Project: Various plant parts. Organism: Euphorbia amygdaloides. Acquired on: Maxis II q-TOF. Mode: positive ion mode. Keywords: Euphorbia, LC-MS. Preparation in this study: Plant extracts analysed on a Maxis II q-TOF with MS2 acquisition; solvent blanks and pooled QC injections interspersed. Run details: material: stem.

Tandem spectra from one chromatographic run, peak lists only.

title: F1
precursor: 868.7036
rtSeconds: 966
moz: [688.626, 689.626, 706.634, 707.638, 708.642, 868.691]
I: [21, 11, 100, 45, 9, 8]

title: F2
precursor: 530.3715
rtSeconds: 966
moz: [81.069, 137.133, 149.134, 270.115, 271.118, 310.144, 326.178, 394.240, 406.239, 530.364]
I: [5, 5, 4, 100, 17, 16, 6, 10, 4, 88]

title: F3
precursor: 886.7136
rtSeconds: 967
moz: [688.624, 689.626, 706.636, 707.638, 708.641, 868.687, 869.689]
I: [17, 7, 100, 44, 10, 14, 8]

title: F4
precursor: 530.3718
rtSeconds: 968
moz: [95.085, 123.116, 137.136, 149.135, 270.114, 271.119, 284.135, 310.143, 326.176, 394.239]
I: [4, 4, 5, 4, 100, 20, 4, 14, 5, 9]

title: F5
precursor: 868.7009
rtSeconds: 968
moz: [688.626, 689.625, 706.634, 707.637, 708.642]
I: [17, 7, 100, 47, 9]

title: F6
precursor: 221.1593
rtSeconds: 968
moz: [105.070, 107.049, 119.050, 119.087, 133.066, 133.101, 135.117, 147.081, 175.150, 203.146]
I: [41, 21, 15, 25, 100, 15, 17, 36, 43, 50]

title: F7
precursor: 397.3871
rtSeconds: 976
moz: [121.064, 123.123, 195.134, 209.033, 259.250, 293.144, 379.259, 379.270, 395.410, 397.383]
I: [55, 97, 55, 74, 60, 72, 93, 66, 100, 66]

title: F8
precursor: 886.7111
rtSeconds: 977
moz: [688.626, 689.627, 706.636, 707.640, 708.645, 868.686, 869.689]
I: [13, 7, 100, 50, 9, 15, 8]

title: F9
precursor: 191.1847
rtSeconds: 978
moz: [81.069, 82.073, 95.087, 99.966, 109.100, 113.054, 121.100, 135.119, 149.135, 191.181]
I: [8, 5, 8, 4, 12, 3, 6, 10, 14, 100]

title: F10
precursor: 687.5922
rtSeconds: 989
moz: [149.136, 191.183, 205.197, 221.153, 266.102, 267.112, 312.112, 313.115, 409.384, 410.396]
I: [18, 37, 34, 25, 31, 30, 34, 44, 100, 18]

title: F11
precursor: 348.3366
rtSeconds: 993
moz: [97.065, 99.115, 107.967, 135.080, 139.154, 164.947, 223.117, 239.235, 242.854, 313.268]
I: [24, 19, 16, 26, 20, 16, 17, 100, 15, 77]

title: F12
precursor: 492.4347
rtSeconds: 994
moz: [223.120, 457.388, 458.398, 474.415, 475.400, 476.402, 477.399]
I: [3, 8, 4, 3, 100, 39, 14]

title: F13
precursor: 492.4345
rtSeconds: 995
moz: [171.018, 223.121, 457.392, 474.423, 475.400, 476.402, 476.469, 477.398]
I: [3, 4, 5, 3, 100, 46, 3, 12]

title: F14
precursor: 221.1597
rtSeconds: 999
moz: [91.053, 105.071, 107.050, 119.085, 133.066, 135.119, 147.082, 151.078, 175.149, 203.144]
I: [12, 36, 13, 20, 100, 11, 44, 15, 20, 26]

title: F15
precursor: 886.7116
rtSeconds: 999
moz: [296.259, 706.632, 707.637, 724.643, 725.645, 726.649]
I: [4, 20, 8, 100, 50, 9]

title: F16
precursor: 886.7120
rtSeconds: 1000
moz: [296.259, 706.632, 707.632, 724.642, 725.646, 726.650]
I: [4, 19, 9, 100, 49, 10]

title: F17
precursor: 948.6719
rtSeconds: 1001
moz: [429.195, 485.252, 541.316, 542.317, 595.255, 651.318, 707.374, 708.384, 763.442, 764.441]
I: [30, 71, 100, 37, 33, 66, 78, 30, 78, 33]

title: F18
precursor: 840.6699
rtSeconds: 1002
moz: [261.223, 278.249, 660.590, 661.594, 678.602, 679.605, 680.606]
I: [4, 3, 24, 9, 100, 47, 10]

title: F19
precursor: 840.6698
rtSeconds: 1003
moz: [660.591, 661.593, 678.602, 679.605, 680.607]
I: [20, 10, 100, 46, 8]

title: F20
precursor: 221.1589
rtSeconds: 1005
moz: [93.072, 105.071, 119.049, 133.064, 133.101, 135.116, 147.081, 151.081, 175.149, 203.144]
I: [17, 36, 22, 100, 22, 18, 37, 17, 37, 55]

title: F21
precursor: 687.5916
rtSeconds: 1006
moz: [259.284, 295.120, 296.120, 297.087, 297.127, 313.127, 353.194, 355.068, 356.069, 371.099]
I: [38, 100, 48, 30, 32, 82, 69, 42, 27, 80]

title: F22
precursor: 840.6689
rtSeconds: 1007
moz: [95.087, 660.592, 661.597, 678.600, 679.602, 680.610, 681.617, 840.657]
I: [3, 17, 6, 100, 42, 10, 3, 8]

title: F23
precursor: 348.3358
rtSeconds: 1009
moz: [95.018, 131.078, 137.135, 147.081, 239.239, 287.262, 313.275, 314.281, 330.296, 331.287]
I: [10, 12, 14, 13, 49, 17, 100, 17, 16, 10]

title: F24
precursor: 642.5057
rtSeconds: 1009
moz: [193.051, 211.061, 213.077, 229.073, 230.076, 253.072, 309.134, 341.197, 383.207, 455.338]
I: [11, 36, 50, 100, 11, 36, 23, 30, 15, 10]

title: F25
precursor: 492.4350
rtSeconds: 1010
moz: [171.015, 223.119, 457.391, 474.414, 475.400, 476.402, 477.399]
I: [4, 3, 6, 3, 100, 38, 11]

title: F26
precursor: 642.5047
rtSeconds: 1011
moz: [193.052, 211.061, 213.078, 229.072, 230.077, 253.072, 309.133, 341.196, 383.208, 455.335]
I: [10, 26, 100, 83, 10, 33, 20, 24, 10, 21]

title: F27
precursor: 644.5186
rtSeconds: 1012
moz: [139.077, 213.078, 214.081, 229.072, 253.072, 309.133, 325.202, 343.211, 455.336, 456.339]
I: [5, 100, 13, 12, 12, 7, 10, 5, 22, 6]

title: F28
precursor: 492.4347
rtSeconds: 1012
moz: [223.119, 239.115, 457.387, 474.411, 475.399, 476.401, 477.401]
I: [4, 4, 7, 3, 100, 35, 13]

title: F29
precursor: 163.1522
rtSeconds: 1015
moz: [73.911, 81.068, 93.069, 96.090, 107.085, 108.090, 119.086, 121.103, 135.122, 163.149]
I: [2, 4, 6, 3, 32, 6, 2, 12, 3, 100]

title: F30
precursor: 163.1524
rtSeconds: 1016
moz: [69.997, 82.065, 93.067, 95.086, 107.086, 108.089, 121.100, 131.052, 135.116, 163.149]
I: [4, 4, 4, 7, 17, 3, 9, 3, 11, 100]

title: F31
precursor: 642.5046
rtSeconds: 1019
moz: [193.051, 211.061, 213.077, 231.089, 253.072, 271.083, 309.133, 343.212, 383.205, 455.336]
I: [36, 88, 100, 29, 48, 16, 18, 27, 20, 17]

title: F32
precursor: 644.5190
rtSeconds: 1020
moz: [193.051, 195.066, 211.062, 213.078, 214.081, 231.088, 253.073, 343.212, 344.215, 455.337]
I: [11, 7, 18, 100, 11, 34, 9, 24, 5, 15]

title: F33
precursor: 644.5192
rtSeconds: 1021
moz: [193.051, 195.067, 211.061, 213.078, 214.081, 231.088, 343.212, 344.216, 455.336, 456.340]
I: [8, 9, 14, 100, 10, 33, 28, 5, 13, 5]

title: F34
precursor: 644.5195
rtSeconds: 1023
moz: [193.051, 195.067, 211.062, 213.078, 214.081, 231.088, 343.212, 344.215, 455.337, 456.341]
I: [5, 8, 29, 100, 12, 31, 25, 5, 16, 4]

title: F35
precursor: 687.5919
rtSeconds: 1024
moz: [107.084, 192.180, 217.200, 353.196, 384.337, 409.375, 434.302, 651.543, 671.611, 685.583]
I: [22, 25, 34, 71, 31, 100, 28, 40, 58, 46]

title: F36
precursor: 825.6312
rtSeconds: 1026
moz: [334.167, 352.178, 353.180, 464.303, 465.303, 524.324, 576.426, 636.444, 748.576, 825.620]
I: [30, 100, 18, 32, 8, 5, 5, 11, 5, 12]

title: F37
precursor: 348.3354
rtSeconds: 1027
moz: [76.999, 89.060, 132.094, 151.151, 165.159, 239.238, 289.210, 313.275, 331.245, 331.297]
I: [12, 30, 13, 15, 16, 17, 15, 100, 20, 19]

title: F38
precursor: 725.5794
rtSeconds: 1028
moz: [250.145, 294.134, 295.136, 312.144, 313.149, 406.260, 424.269, 512.357, 536.393, 537.393]
I: [34, 100, 17, 30, 6, 8, 15, 6, 20, 8]

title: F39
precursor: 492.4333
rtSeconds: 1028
moz: [171.015, 223.118, 457.382, 475.398, 476.401, 477.401]
I: [5, 4, 4, 100, 33, 11]

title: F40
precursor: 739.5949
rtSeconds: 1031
moz: [251.093, 269.103, 306.136, 308.150, 309.154, 311.113, 326.161, 438.285, 439.289, 550.408]
I: [17, 28, 9, 100, 18, 6, 39, 30, 8, 18]

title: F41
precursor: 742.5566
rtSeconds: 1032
moz: [251.093, 252.097, 269.104, 270.107, 308.150, 309.154, 311.114, 326.161, 381.228, 553.374]
I: [100, 16, 90, 11, 38, 19, 42, 13, 22, 21]

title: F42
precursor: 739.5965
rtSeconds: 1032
moz: [251.094, 269.104, 308.151, 309.155, 311.113, 326.162, 381.227, 438.285, 550.410, 553.373]
I: [41, 34, 100, 20, 18, 32, 8, 31, 15, 9]

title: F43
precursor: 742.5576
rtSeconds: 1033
moz: [251.094, 252.098, 269.104, 270.108, 308.151, 309.155, 311.114, 326.162, 381.227, 553.373]
I: [100, 15, 82, 12, 41, 19, 44, 10, 28, 31]

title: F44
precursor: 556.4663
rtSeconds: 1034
moz: [113.134, 125.025, 167.036, 168.039, 185.046, 203.057, 297.171, 315.182, 409.296, 539.427]
I: [9, 11, 99, 9, 100, 12, 56, 39, 11, 13]

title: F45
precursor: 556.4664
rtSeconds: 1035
moz: [113.134, 167.035, 168.037, 185.046, 186.048, 297.170, 298.175, 315.182, 409.300, 539.433]
I: [16, 92, 10, 100, 12, 62, 14, 46, 11, 12]

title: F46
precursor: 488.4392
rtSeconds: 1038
moz: [89.023, 113.134, 117.019, 135.031, 136.034, 201.151, 247.157, 359.281, 471.406, 472.409]
I: [25, 24, 8, 100, 6, 7, 33, 24, 19, 6]

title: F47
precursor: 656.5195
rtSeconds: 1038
moz: [151.078, 179.073, 197.083, 225.079, 226.082, 337.201, 355.216, 467.338, 468.342]
I: [3, 6, 4, 100, 14, 6, 5, 22, 6]

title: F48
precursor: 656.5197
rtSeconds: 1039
moz: [179.072, 197.084, 207.068, 225.078, 226.082, 243.089, 337.203, 355.215, 467.339, 468.340]
I: [4, 4, 3, 100, 11, 4, 6, 5, 22, 6]

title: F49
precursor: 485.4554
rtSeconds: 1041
moz: [95.082, 113.133, 135.031, 209.153, 225.147, 245.180, 247.151, 409.379, 410.392, 469.438]
I: [28, 36, 100, 34, 36, 51, 41, 70, 49, 36]

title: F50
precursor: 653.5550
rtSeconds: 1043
moz: [225.078, 243.088, 264.125, 265.129, 280.119, 282.136, 283.138, 355.213, 394.259, 467.337]
I: [38, 18, 100, 15, 14, 64, 9, 16, 15, 9]

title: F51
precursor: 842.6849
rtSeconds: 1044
moz: [280.266, 662.609, 663.609, 680.619, 681.622, 682.625, 842.674]
I: [4, 14, 6, 100, 45, 10, 4]

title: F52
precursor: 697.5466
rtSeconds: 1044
moz: [119.088, 123.124, 189.163, 191.175, 239.097, 240.109, 409.380, 410.387, 421.263, 425.382]
I: [71, 30, 46, 32, 53, 32, 100, 44, 34, 29]

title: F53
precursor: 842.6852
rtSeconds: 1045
moz: [280.266, 662.610, 663.610, 680.619, 681.622, 682.625]
I: [4, 13, 6, 100, 47, 10]

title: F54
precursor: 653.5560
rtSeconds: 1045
moz: [225.078, 243.089, 262.109, 264.125, 265.128, 280.120, 282.135, 283.140, 355.213, 394.260]
I: [53, 17, 35, 100, 16, 43, 62, 11, 14, 14]

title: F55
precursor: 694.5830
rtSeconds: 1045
moz: [109.105, 163.152, 217.198, 243.137, 261.146, 409.389, 651.514, 652.510, 653.518, 694.578]
I: [13, 11, 11, 76, 17, 12, 100, 72, 19, 16]

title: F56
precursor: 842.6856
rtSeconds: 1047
moz: [280.266, 662.607, 663.610, 680.619, 681.622, 682.625]
I: [4, 13, 5, 100, 44, 10]

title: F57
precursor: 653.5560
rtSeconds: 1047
moz: [225.078, 243.088, 262.109, 264.125, 265.128, 280.120, 282.136, 283.140, 355.212, 394.260]
I: [27, 8, 27, 100, 14, 32, 64, 11, 8, 13]

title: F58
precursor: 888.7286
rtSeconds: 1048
moz: [690.638, 691.643, 708.650, 709.652, 710.656, 870.706, 871.710]
I: [15, 8, 100, 48, 9, 13, 10]

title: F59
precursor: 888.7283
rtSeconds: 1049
moz: [690.638, 691.643, 708.650, 709.652, 710.652, 870.701, 871.707]
I: [17, 7, 100, 48, 10, 16, 9]

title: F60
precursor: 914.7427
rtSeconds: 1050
moz: [716.656, 717.657, 734.664, 735.669, 736.668, 752.677, 896.718, 897.724]
I: [17, 8, 100, 51, 10, 3, 13, 7]
